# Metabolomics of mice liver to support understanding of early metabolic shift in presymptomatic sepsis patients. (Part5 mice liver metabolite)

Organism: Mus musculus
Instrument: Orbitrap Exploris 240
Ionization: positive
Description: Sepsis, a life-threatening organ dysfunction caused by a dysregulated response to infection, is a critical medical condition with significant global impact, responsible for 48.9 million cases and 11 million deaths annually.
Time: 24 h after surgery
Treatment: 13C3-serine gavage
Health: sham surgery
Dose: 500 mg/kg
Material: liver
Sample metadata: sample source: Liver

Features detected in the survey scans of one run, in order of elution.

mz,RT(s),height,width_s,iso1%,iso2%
132.958,7,1.1e6,7,-,-
150.969,8,9.3e5,4,-,-
150.969,12,1.2e6,10,2,-
79.956,12,4.7e5,24,-,-
191.972,12,3.7e5,52,-,-
104.963,12,3.7e5,15,-,-
264.873,12,3.4e5,51,6,10
263.889,12,2.7e5,51,-,-
81.954,12,2.3e5,21,-,-
96.982,12,2.2e5,28,-,-
88.968,12,1.9e5,11,-,-
173.029,15,2.3e5,24,-,-
118.086,17,8.1e5,7,-,-
159.013,20,6.9e5,33,3,8
431.819,20,4.2e5,38,-,-
400.800,20,1.7e5,45,-,-
150.969,26,4.6e5,23,-,-
118.086,28,7.9e5,7,-,-
118.086,34,8.1e5,4,-,-
118.086,39,8.3e5,6,-,-
462.825,39,2.8e5,41,17,-
172.992,39,1.7e5,49,-,-
118.086,43,8.0e5,8,-,-
135.969,46,4.2e5,55,-,-
89.964,47,7.1e5,38,-,-
176.972,47,1.9e5,46,-,-
118.086,51,7.1e5,5,-,-
118.966,54,1.7e5,53,-,-
305.148,55,1.2e6,3,12,38
293.119,55,9.2e5,3,10,43
265.145,55,9.0e5,3,9,43
303.148,55,8.2e5,3,14,-
204.220,55,5.8e5,3,8,-
130.142,55,2.6e5,3,-,-
449.078,55,2.4e5,3,-,-
297.115,55,1.7e5,3,-,-
259.143,55,1.6e5,3,-,-
85.089,55,1.6e5,3,-,-
72.081,57,8.6e5,3,4,-
118.086,57,7.9e5,11,-,-
248.090,57,3.0e5,3,8,34
208.087,57,2.7e5,3,-,-
75.092,57,2.2e5,3,-,-
84.960,60,1.6e6,4,-,-
119.019,60,1.5e6,4,12,15
86.993,60,7.1e5,4,13,12
101.008,60,6.7e5,3,12,14
132.998,60,4.8e5,4,3,21
130.965,60,3.7e5,3,-,-
218.984,60,3.7e5,3,25,27
216.951,60,3.3e5,3,-,-
148.977,60,2.9e5,53,-,-
248.900,60,2.3e5,4,-,-
102.970,60,2.3e5,4,-,-
234.961,60,2.0e5,3,-,-
116.986,60,1.8e5,4,-,-
249.949,60,1.8e5,3,16,25
232.999,60,1.8e5,2,-,-
151.009,60,1.7e5,3,-,-
68.982,60,1.6e5,2,-,-
114.988,60,1.6e5,3,-,-
105.003,61,5.9e5,4,11,16
232.923,61,2.5e5,4,20,14
155.079,64,9.2e5,3,-,-
84.081,64,4.9e5,5,-,-
138.053,64,1.8e5,3,-,-
298.187,65,1.4e6,3,12,-
171.053,65,1.2e6,3,-,-
185.069,65,1.1e6,3,-,-
276.871,65,4.5e5,2,-,-
164.930,65,4.2e5,2,-,-
158.964,65,2.1e5,3,-,-
129.102,65,1.9e5,5,-,-
180.904,65,1.5e6,2,-,-
174.896,65,1.0e6,3,-,-
158.922,65,4.7e5,3,-,-
84.911,65,3.9e5,3,-,-
142.948,65,3.6e5,3,-,-
120.966,65,2.6e5,3,-,-
156.042,65,2.3e5,3,-,-
268.855,65,2.1e5,2,-,-
234.145,66,2.1e5,5,-,-
102.055,66,1.7e5,4,-,-
161.128,67,1.1e6,3,-,-
88.039,67,7.9e5,3,-,-
303.214,67,5.4e5,2,-,-
261.156,67,3.3e5,3,-,-
177.123,67,2.8e5,3,-,-
144.102,67,2.6e5,3,-,-
204.134,67,2.4e5,3,-,-
244.112,67,2.1e5,3,-,-
142.026,67,1.7e5,3,-,-
170.092,67,1.7e6,3,-,-
213.098,67,1.7e6,3,-,-
191.139,67,5.2e5,3,-,-
198.097,67,3.2e5,3,-,-
86.096,67,2.9e5,3,-,-
111.068,67,1.6e5,3,-,-
133.061,68,1.4e6,3,-,-
275.171,68,9.4e5,3,17,-
108.011,68,6.1e5,3,-,-
116.034,68,6.0e5,3,-,-
148.004,68,5.4e5,3,-,-
157.074,68,5.0e5,3,-,-
373.068,68,4.8e5,2,-,-
163.978,68,4.5e5,3,-,-
74.024,68,4.3e5,3,-,-
95.060,68,4.3e5,3,-,-
196.968,68,3.9e5,3,-,-
262.140,68,3.5e5,3,-,-
87.055,68,3.4e5,3,-,-
83.060,68,2.7e5,3,-,-
222.029,69,1.5e6,3,5,-
367.139,69,1.3e6,2,-,-
86.096,69,1.1e6,2,-,-
206.055,69,7.2e5,3,-,-
125.000,69,4.5e5,3,-,-
193.082,69,3.6e5,3,-,-
98.985,69,1.7e5,5,-,-
216.063,69,3.1e5,3,-,-
220.093,69,2.4e5,3,-,-
290.100,69,2.3e5,3,-,-
283.998,69,2.0e5,3,-,-
92.016,69,1.8e5,3,-,-
248.160,70,6.8e5,4,11,-
189.980,70,6.8e5,3,-,-
163.071,70,2.8e5,3,-,-
291.166,70,1.6e5,4,-,-
101.071,70,6.6e5,4,-,-
326.108,70,3.3e5,3,-,-
290.087,70,2.1e5,3,-,-
185.032,71,3.2e5,3,-,-
194.058,71,3.0e5,3,-,-
169.058,71,3.0e5,4,-,-
247.001,71,2.7e5,3,-,-
179.055,71,2.5e5,3,-,-
115.039,71,2.4e5,3,-,-
148.074,71,2.0e5,4,-,-
560.079,71,2.0e5,6,-,-
308.098,71,1.7e5,3,-,-
248.088,71,1.6e5,4,-,-
116.071,72,1.0e6,3,-,-
158.092,72,9.3e5,3,-,-
257.124,72,8.4e5,4,-,-
176.116,72,7.6e5,3,-,-
296.066,72,5.9e5,3,-,-
280.092,72,5.8e5,3,-,-
177.087,72,5.1e5,3,-,-
332.193,72,4.5e5,4,14,-
157.108,72,3.6e5,3,-,-
132.065,72,3.1e5,3,-,-
221.077,72,2.3e5,4,-,-
247.058,72,2.1e5,3,-,-
153.092,73,8.4e5,3,-,-
284.135,73,8.1e5,3,-,-
204.098,73,5.4e5,4,-,-
360.235,73,5.0e5,3,-,-
305.182,73,4.7e5,3,-,-
154.134,73,4.5e5,3,-,-
382.043,73,4.5e5,3,-,-
124.087,73,4.0e5,3,-,-
183.097,73,4.0e5,4,-,-
277.139,73,2.9e5,3,-,-
191.066,73,2.7e5,3,-,-
178.107,73,2.0e5,3,-,-
140.143,73,1.9e5,3,-,-
247.985,73,1.7e5,3,-,-
187.071,73,1.6e5,4,-,-
280.995,74,1.6e6,5,15,13
217.082,74,1.1e6,3,-,-
216.098,74,1.0e6,3,-,-
127.039,74,9.8e5,4,11,-
294.148,74,9.1e5,3,-,-
162.076,74,8.8e5,3,-,-
201.107,74,7.5e5,4,-,-
97.028,74,7.1e5,3,-,-
250.122,74,6.5e5,5,11,-
180.621,74,6.2e5,3,-,-
243.109,74,4.7e5,4,-,-
244.093,74,4.6e5,3,-,-
415.053,74,3.6e5,3,-,-
355.032,74,3.1e5,3,-,-
69.034,74,3.1e5,6,-,-
407.076,74,2.8e5,3,-,-
295.011,74,2.3e5,4,-,-
202.111,74,2.2e5,3,-,-
109.028,74,2.0e5,4,-,-
187.629,74,1.6e5,3,-,-
160.097,74,1.2e6,3,-,-
207.098,74,1.2e6,3,-,-
206.063,74,7.9e5,3,25,-
205.068,74,4.9e5,3,-,-
386.126,74,4.6e5,3,39,-
335.193,74,4.2e5,3,-,-
285.119,74,2.4e5,4,-,-
175.058,75,9.8e5,2,-,-
144.102,75,5.8e5,2,-,-
222.036,75,2.1e5,3,-,-
135.065,75,1.7e5,3,-,-
233.063,76,1.1e6,5,11,-
289.162,76,6.1e5,3,-,-
249.037,76,3.4e5,5,-,-
122.027,76,3.0e5,3,-,-
99.044,76,2.4e5,5,-,-
249.072,76,2.4e5,3,-,-
140.068,76,2.0e5,7,-,-
237.181,76,9.7e5,4,-,-
105.104,76,6.9e5,3,-,-
205.082,76,3.1e5,3,-,-
156.042,76,2.8e5,5,-,-
132.102,76,1.8e5,7,-,-
257.147,77,1.0e6,3,-,-
73.969,77,3.6e5,15,-,-
203.081,77,1.6e5,9,-,-
166.053,78,1.5e6,3,-,-
176.103,78,4.9e5,3,-,-
159.076,78,4.3e5,5,-,-
360.150,78,3.4e5,2,-,-
325.113,78,1.8e5,3,-,-
262.103,78,6.0e5,3,11,-
363.235,78,5.5e5,2,-,-
210.097,78,3.3e5,5,-,-
228.108,78,2.3e5,2,-,-
146.081,78,1.8e5,6,-,-
168.087,79,1.0e6,3,-,-
150.076,79,3.6e5,3,-,-
69.045,79,3.4e5,3,-,-
133.050,79,2.5e5,3,-,-
186.087,79,2.3e5,2,-,-
250.985,79,1.7e5,2,-,-
189.016,79,1.7e5,3,-,-
126.055,80,1.5e6,3,8,-
260.053,80,1.2e6,3,10,-
186.076,80,1.1e6,3,12,-
222.097,80,1.0e6,3,-,-
147.076,80,6.4e5,3,-,-
138.055,80,4.2e5,3,-,-
177.087,80,8.7e5,3,8,-
184.073,80,4.6e5,4,7,-
168.066,80,3.8e5,3,-,-
201.087,80,2.4e5,3,-,-
370.074,81,7.6e5,3,-,-
90.055,81,4.8e5,4,-,-
69.034,81,4.3e5,2,-,-
276.167,82,9.7e5,3,-,-
170.092,82,9.2e5,3,-,-
303.178,82,3.5e5,4,-,-
110.071,82,1.8e5,2,-,-
332.274,83,1.5e6,2,-,-
172.166,83,7.0e5,3,-,-
69.137,83,6.8e5,3,-,-
191.102,83,4.6e5,3,-,-
114.055,83,4.0e5,4,-,-
111.148,83,3.8e5,3,-,-
275.135,83,3.5e5,3,-,-
288.248,83,3.2e5,3,-,-
173.092,83,2.0e5,3,-,-
119.959,83,1.8e5,17,-,-
323.218,84,1.2e6,3,-,-
163.110,84,1.1e6,3,-,-
203.086,84,5.1e5,4,-,-
279.191,84,3.1e5,3,-,-
69.045,85,5.7e5,7,-,-
248.124,85,4.8e5,4,-,-
245.077,85,2.7e5,2,-,-
129.066,85,2.4e5,4,-,-
188.176,85,2.2e5,2,-,-
257.247,85,2.0e5,197,-,-
235.092,85,4.6e5,4,-,-
73.969,85,3.3e5,8,-,-
313.310,85,2.2e5,289,-,-
304.162,86,1.5e6,3,12,-
138.055,86,5.4e5,3,-,-
177.087,86,3.6e5,3,-,-
76.076,86,3.5e5,3,-,-
325.113,87,1.7e6,3,30,14
365.105,87,1.1e6,3,26,16
381.079,87,4.7e5,3,22,-
145.050,87,2.7e5,3,-,-
328.123,87,1.7e5,5,-,-
458.187,87,7.6e5,3,35,19
161.092,87,7.4e5,3,-,-
278.128,87,6.5e5,3,-,-
222.097,87,5.8e5,5,-,-
221.113,87,3.5e5,3,-,-
205.082,87,3.1e5,3,-,-
363.160,87,3.1e5,5,32,25
337.161,88,1.5e6,4,16,-
162.076,88,1.0e6,3,-,-
215.995,88,8.3e5,3,-,-
144.066,88,4.1e5,6,-,-
231.134,88,3.1e5,2,-,-
138.052,88,2.4e5,4,-,-
137.071,89,1.4e6,3,9,-
120.066,89,3.9e5,3,-,-
173.042,90,6.7e5,3,-,-
260.053,90,4.7e5,3,-,-
168.087,90,3.7e5,3,-,-
465.169,90,3.5e5,3,-,-
586.195,90,2.2e5,5,36,18
115.087,90,2.1e5,3,-,-
168.066,91,9.5e5,3,-,-
120.102,91,8.5e5,4,-,-
104.107,91,8.4e5,7,-,-
176.128,91,3.2e5,3,-,-
126.055,91,2.9e5,3,-,-
74.096,91,2.4e5,16,-,-
69.045,91,5.3e5,20,-,-
335.095,91,2.2e5,3,-,-
330.140,91,1.9e5,3,-,-
269.116,92,6.7e5,2,-,-
345.078,92,3.9e5,2,-,-
87.055,92,2.6e5,2,-,-
143.081,93,1.6e6,2,-,-
90.055,93,1.6e6,3,-,-
244.166,93,1.5e6,2,-,-
276.119,93,1.4e6,2,-,-
134.027,93,1.4e6,2,-,-
100.076,93,1.2e6,3,-,-
218.113,93,1.1e6,3,-,-
87.044,93,1.0e6,3,-,-
317.193,93,8.5e5,2,-,-
200.103,93,7.5e5,3,-,-
162.956,93,7.1e5,3,-,-
102.055,93,6.9e5,3,-,-
263.087,93,6.8e5,2,-,-
148.060,93,6.0e5,2,-,-
203.103,93,5.6e5,2,-,-
161.092,93,5.4e5,3,-,-
104.071,93,5.2e5,3,-,-
405.198,93,4.9e5,2,-,-
430.107,93,4.4e5,2,-,-
88.022,93,4.4e5,3,-,-
162.076,93,4.3e5,3,-,-
267.101,93,4.2e5,2,-,-
250.086,93,4.0e5,2,-,-
294.112,93,4.0e5,2,-,-
133.074,93,3.7e5,3,-,-
481.014,93,3.5e5,2,-,-
333.188,93,3.5e5,2,-,-
258.109,93,3.5e5,3,-,-
278.128,93,3.4e5,3,-,-
157.061,93,3.3e5,2,-,-
187.071,93,3.3e5,3,-,-
276.192,93,3.3e5,2,-,-
387.144,93,3.2e5,2,-,-
227.114,93,3.1e5,2,-,-
262.103,93,3.0e5,3,-,-
130.086,93,2.8e5,3,-,-
304.162,93,2.8e5,3,-,-
252.144,93,2.6e5,2,-,-
127.050,93,2.5e5,2,-,-
163.940,93,2.5e5,3,-,-
374.215,93,2.3e5,2,-,-
173.092,93,2.3e5,2,-,-
303.177,93,2.3e5,2,-,-
130.050,93,2.2e5,3,-,-
404.226,93,2.1e5,3,-,-
134.961,93,2.1e5,20,-,-
177.956,93,1.9e5,24,-,-
205.082,93,1.8e5,4,-,-
328.162,93,1.7e5,2,-,-
362.167,93,1.6e5,2,-,-
248.124,93,1.6e5,3,-,-
201.087,93,1.6e6,2,-,-
249.108,93,1.3e6,3,-,-
172.992,93,1.9e5,28,-,-
255.145,94,1.3e6,3,12,-
120.102,94,7.1e5,3,-,-
210.061,94,3.9e5,3,-,-
244.129,94,3.2e5,3,-,-
102.091,95,2.9e5,4,-,-
193.064,95,2.5e5,4,-,-
237.090,95,2.3e5,4,-,-
521.106,96,4.2e5,3,-,-
132.102,96,4.2e5,4,-,-
80.049,96,3.5e5,5,-,-
292.018,96,3.0e5,4,14,52
252.078,96,2.7e5,3,-,-
523.104,96,2.1e5,3,-,-
277.103,97,1.1e6,3,11,-
259.092,97,8.6e5,3,12,-
217.118,99,4.8e5,4,9,3
288.228,100,4.4e5,4,15,-
89.964,101,6.5e5,48,2,-
188.115,101,1.6e5,3,-,-
264.873,102,2.1e5,12,-,-
263.889,102,1.8e5,12,-,-
74.096,103,1.6e6,4,4,-
248.113,103,4.1e5,4,-,-
189.123,103,3.5e5,4,-,-
248.160,104,5.6e5,3,12,-
141.066,104,3.4e5,4,-,-
73.969,104,2.9e5,8,-,-
127.073,104,1.6e5,3,-,-
302.067,105,4.1e5,3,-,-
204.147,105,3.3e5,3,-,-
198.087,106,1.2e6,4,10,-
80.049,106,7.7e5,8,-,-
281.107,106,4.3e5,3,12,-
